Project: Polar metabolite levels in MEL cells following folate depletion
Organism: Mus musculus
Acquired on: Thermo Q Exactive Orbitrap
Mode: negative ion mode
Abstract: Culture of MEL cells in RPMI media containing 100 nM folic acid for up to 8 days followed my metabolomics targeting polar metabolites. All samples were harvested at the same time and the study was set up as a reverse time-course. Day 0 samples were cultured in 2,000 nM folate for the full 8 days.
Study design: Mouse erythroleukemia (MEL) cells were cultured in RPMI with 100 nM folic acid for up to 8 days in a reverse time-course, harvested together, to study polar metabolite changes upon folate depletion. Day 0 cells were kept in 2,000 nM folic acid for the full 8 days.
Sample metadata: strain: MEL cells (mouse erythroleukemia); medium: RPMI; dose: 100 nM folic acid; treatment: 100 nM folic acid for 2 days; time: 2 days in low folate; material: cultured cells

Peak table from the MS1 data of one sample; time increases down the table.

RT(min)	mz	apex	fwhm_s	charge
10.86	386.018	2.1e5	14	-
10.86	133.006	1.9e5	14	-
10.86	159.011	1.5e5	14	-
10.86	303.013	1.3e5	11	-
10.86	345.024	1.2e5	23	-
10.86	431.039	9.1e4	14	-
10.86	171.103	8.5e4	16	-
10.86	519.053	6.1e4	18	-
10.86	519.192	4.2e4	7	-
10.90	260.026	4.4e5	23	-
10.90	154.997	2.4e5	14	-
10.90	252.974	1.9e5	11	-
10.90	371.539	1.8e5	14	-
10.90	350.054	9.8e4	9	-
10.90	503.058	3.8e4	5	-
10.94	236.989	5.4e5	18	-
10.94	133.021	4.9e5	14	-
10.94	132.974	3.6e5	14	-
10.94	387.011	3.5e5	16	-
10.94	316.956	3.1e5	11	-
10.94	133.056	2.5e5	9	-
10.94	72.993	2.1e5	14	-
10.94	386.971	2.1e5	9	-
10.94	277.034	2.1e5	11	-
10.94	401.031	2.0e5	9	-
10.94	188.972	2.0e5	11	-
10.94	199.002	1.9e5	16	-
10.94	125.900	1.3e5	14	-
10.94	119.017	1.2e5	14	-
10.94	723.920	1.2e5	16	-
10.94	339.201	1.0e5	101	-
10.94	417.093	1.0e5	23	-
10.94	198.955	8.1e4	9	-
10.94	125.025	6.8e4	18	-
10.98	641.916	5.0e5	16	-
10.98	321.065	4.1e5	11	-
10.98	161.046	3.2e5	18	-
10.98	96.978	2.4e5	69	-
10.98	445.055	2.4e5	14	-
10.98	506.040	2.2e5	14	-
10.98	545.970	2.2e5	16	-
10.98	312.465	1.9e5	14	-
10.98	766.026	1.9e5	9	-
10.98	235.014	1.8e5	14	-
10.98	311.170	1.8e5	332	-
10.98	442.088	1.6e5	34	-
10.98	708.026	1.3e5	9	-
10.98	506.061	9.1e4	7	-
10.98	583.968	8.5e4	16	-
10.98	574.455	8.3e4	11	-
10.98	739.895	8.3e4	14	-
10.98	656.892	7.6e4	11	-
10.98	113.000	7.5e4	41	-
10.98	566.465	7.3e4	9	-
11.02	152.928	5.8e5	27	-
11.02	228.029	5.1e5	14	-
11.02	535.948	4.0e5	14	2
11.02	573.952	2.9e5	11	-
11.02	565.963	2.9e5	11	1
11.02	271.967	2.7e5	16	2
11.02	770.477	2.3e5	9	-
11.02	392.905	2.0e5	14	-
11.02	587.982	1.8e5	11	-
11.02	126.500	1.6e5	14	-
11.02	252.993	1.4e5	11	-
11.02	584.940	1.2e5	9	-
11.02	235.992	1.2e5	18	-
11.02	505.609	1.1e5	9	-
11.02	314.966	1.1e5	16	-
11.02	158.922	1.1e5	9	-
11.02	497.056	9.6e4	14	-
11.02	347.061	9.2e4	21	-
11.02	781.463	9.1e4	9	-
11.02	311.470	8.0e4	9	-
11.02	145.051	7.1e4	102	-
11.02	547.928	7.1e4	9	-
11.02	501.219	6.9e4	9	-
11.02	576.952	5.9e4	11	-
11.04	506.292	8.1e4	14	-
11.06	561.949	6.0e5	16	-
11.06	134.048	5.3e5	18	-
11.06	525.465	4.9e5	11	2
11.06	383.028	4.5e5	16	-
11.06	158.926	4.3e5	16	-
11.06	532.450	4.2e5	11	-
11.06	549.940	1.6e5	14	-
11.06	565.921	1.5e5	11	-
11.06	408.882	1.2e5	9	-
11.06	583.917	8.2e4	11	-
11.06	505.681	7.3e4	15	-
11.06	546.970	5.3e4	9	-
11.07	505.958	3.9e5	11	-
11.07	505.675	3.4e4	9	-
11.09	535.038	5.3e5	14	-
11.09	203.068	4.4e5	16	-
11.09	792.052	3.6e5	11	1
11.09	325.185	2.4e5	127	-
11.09	274.141	1.6e5	11	-
11.09	513.975	1.3e5	6	-
11.09	530.961	1.2e5	16	-
11.09	115.077	8.0e4	62	-
11.09	342.072	6.0e4	9	-
11.09	448.006	5.8e4	25	-
11.09	180.952	4.7e4	11	-
11.09	505.695	4.4e4	7	-
11.09	512.980	3.8e4	11	-
11.13	217.036	3.0e5	11	-
11.13	307.032	2.9e5	18	-
11.13	184.002	2.2e5	11	-
11.13	417.023	1.8e5	14	-
11.13	98.967	1.6e5	69	-
11.13	546.504	1.5e5	14	2
11.13	554.494	1.4e5	9	-
11.13	111.020	1.0e5	28	-
11.13	395.065	1.0e5	11	-
11.13	421.105	1.0e5	11	-
11.13	142.051	8.4e4	88	-
11.13	815.980	7.7e4	9	-
11.13	519.192	7.3e4	17	-
11.13	135.082	6.2e4	9	-
11.13	453.022	5.6e4	11	-
11.13	417.093	4.6e4	9	-
11.17	272.001	1.9e5	18	-
11.17	323.030	1.6e5	16	-
11.17	439.098	1.5e5	14	-
11.17	330.961	1.3e5	12	-
11.17	387.035	1.2e5	21	-
11.17	125.900	1.2e5	9	-
11.17	226.997	1.1e5	14	-
11.17	602.998	8.5e4	11	-
11.17	533.207	7.5e4	16	-
11.17	473.171	6.0e4	12	-
11.17	440.073	4.7e4	9	-
11.17	244.962	4.5e4	18	-
11.17	500.974	4.0e4	7	-
11.21	419.025	3.4e5	12	1
11.21	587.032	3.1e5	16	-
11.21	304.983	1.7e5	14	-
11.21	174.013	9.6e4	30	-
11.21	265.149	9.0e4	76	-
11.21	685.012	8.9e4	9	-
11.21	547.505	5.9e4	11	-
11.21	168.082	5.4e4	9	-
11.21	424.979	5.1e4	14	-
11.21	381.032	5.1e4	18	-
11.21	517.002	3.9e4	7	-
11.25	349.023	5.2e5	14	1
11.25	415.038	4.0e5	16	1
11.25	425.040	3.7e5	16	-
11.25	152.987	1.5e5	14	-
11.25	348.027	1.3e5	14	-
11.25	390.956	1.2e5	16	-
11.25	456.994	1.1e5	12	-
11.25	346.949	9.5e4	14	-
11.25	382.041	8.2e4	18	-
11.25	172.002	8.1e4	18	-
11.25	253.218	7.4e4	221	-
11.25	424.056	7.4e4	18	-
11.25	317.100	7.0e4	14	-
11.25	389.018	6.6e4	12	-
11.25	113.000	5.6e4	60	-
11.25	73.030	5.5e4	49	-
11.25	142.999	4.6e4	42	-
11.28	407.029	5.7e5	16	1
11.28	390.038	4.6e5	18	-
11.28	310.990	4.3e5	18	-
11.28	135.036	2.3e5	28	-
11.28	116.960	2.0e5	277	-
11.28	228.997	1.9e5	14	-
11.28	125.900	1.7e5	33	-
11.28	135.026	1.7e5	14	-
11.28	406.033	1.4e5	18	-
11.28	424.043	1.2e5	21	-
11.28	310.009	1.1e5	14	-
11.28	328.938	9.4e4	16	-
11.28	127.898	8.3e4	122	-
11.28	152.535	8.1e4	25	-
11.28	134.978	7.6e4	23	-
11.28	129.092	7.5e4	58	-
11.28	351.039	7.4e4	16	-
11.28	157.012	7.1e4	12	-
11.28	160.950	6.1e4	65	-
11.28	144.067	5.3e4	245	-
11.28	135.045	5.1e4	16	-
11.28	326.975	4.4e4	12	-
11.32	319.045	4.7e5	16	1
11.32	117.020	4.4e5	72	-
11.32	362.052	1.5e5	14	-
11.32	388.967	1.4e5	37	-
11.32	309.993	1.0e5	18	-
11.32	323.077	7.0e4	23	-
11.32	620.024	6.4e4	14	-
11.32	114.020	6.1e4	115	-
11.32	211.034	5.7e4	9	-
11.32	145.062	5.6e4	16	-
11.32	176.020	5.6e4	9	-
11.32	137.941	3.7e4	9	-
11.36	467.046	3.6e5	14	-
11.36	303.084	3.5e5	14	1
11.36	365.038	2.9e5	39	1
